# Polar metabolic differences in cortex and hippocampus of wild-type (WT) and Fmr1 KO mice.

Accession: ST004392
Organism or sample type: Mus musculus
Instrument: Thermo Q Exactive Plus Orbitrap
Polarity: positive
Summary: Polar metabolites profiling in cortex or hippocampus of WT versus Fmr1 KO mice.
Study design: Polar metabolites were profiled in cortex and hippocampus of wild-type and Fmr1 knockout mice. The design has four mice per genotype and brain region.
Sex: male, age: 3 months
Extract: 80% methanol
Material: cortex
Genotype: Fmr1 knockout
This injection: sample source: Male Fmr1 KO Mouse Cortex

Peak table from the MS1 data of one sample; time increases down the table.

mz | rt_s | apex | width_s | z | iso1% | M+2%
118.091 | 353 | 5.4e5 | 10 | - | - | -
137.062 | 353 | 5.1e5 | 12 | - | - | -
137.028 | 353 | 4.2e5 | 9 | - | - | -
137.056 | 353 | 3.6e5 | 16 | - | - | -
714.231 | 353 | 3.1e5 | 22 | - | - | -
681.766 | 353 | 3.0e5 | 14 | - | - | -
625.079 | 353 | 2.2e5 | 11 | - | - | -
118.093 | 353 | 2.1e5 | 9 | - | - | -
118.099 | 353 | 1.9e5 | 20 | - | - | -
118.095 | 353 | 1.6e5 | 14 | - | - | -
125.071 | 353 | 1.1e5 | 72 | - | - | -
911.423 | 353 | 1.1e5 | 33 | - | - | -
577.125 | 353 | 1.1e5 | 11 | - | - | -
102.055 | 354 | 4.8e5 | 23 | - | - | -
714.329 | 354 | 4.8e5 | 10 | - | - | -
681.995 | 354 | 4.2e5 | 23 | - | - | -
833.102 | 354 | 2.1e5 | 17 | - | - | -
87.027 | 354 | 2.1e5 | 19 | - | - | -
127.073 | 354 | 1.2e5 | 13 | - | - | -
106.049 | 354 | 1.2e5 | 11 | - | - | -
151.057 | 354 | 9.5e4 | 6 | - | - | -
126.066 | 356 | 5.0e5 | 19 | - | - | -
258.108 | 356 | 3.3e5 | 17 | - | - | -
276.196 | 356 | 3.3e5 | 89 | - | - | -
348.169 | 356 | 1.5e5 | 19 | - | - | -
327.141 | 356 | 1.1e5 | 19 | - | - | -
213.094 | 356 | 9.5e4 | 58 | - | - | -
239.139 | 357 | 4.7e5 | 92 | - | - | -
749.993 | 357 | 4.4e5 | 10 | - | - | -
652.562 | 357 | 3.0e5 | 12 | - | - | -
681.813 | 357 | 2.5e5 | 20 | - | - | -
137.031 | 357 | 2.4e5 | 27 | - | - | -
170.060 | 357 | 1.5e5 | 24 | - | - | -
212.105 | 357 | 1.1e5 | 10 | - | - | -
833.268 | 357 | 1.0e5 | 16 | - | - | -
625.163 | 359 | 3.0e5 | 9 | - | - | -
124.059 | 359 | 2.1e5 | 82 | - | - | -
286.958 | 359 | 7.4e4 | 17 | - | - | -
129.066 | 360 | 6.0e5 | 26 | - | - | -
118.065 | 360 | 4.4e5 | 20 | - | - | -
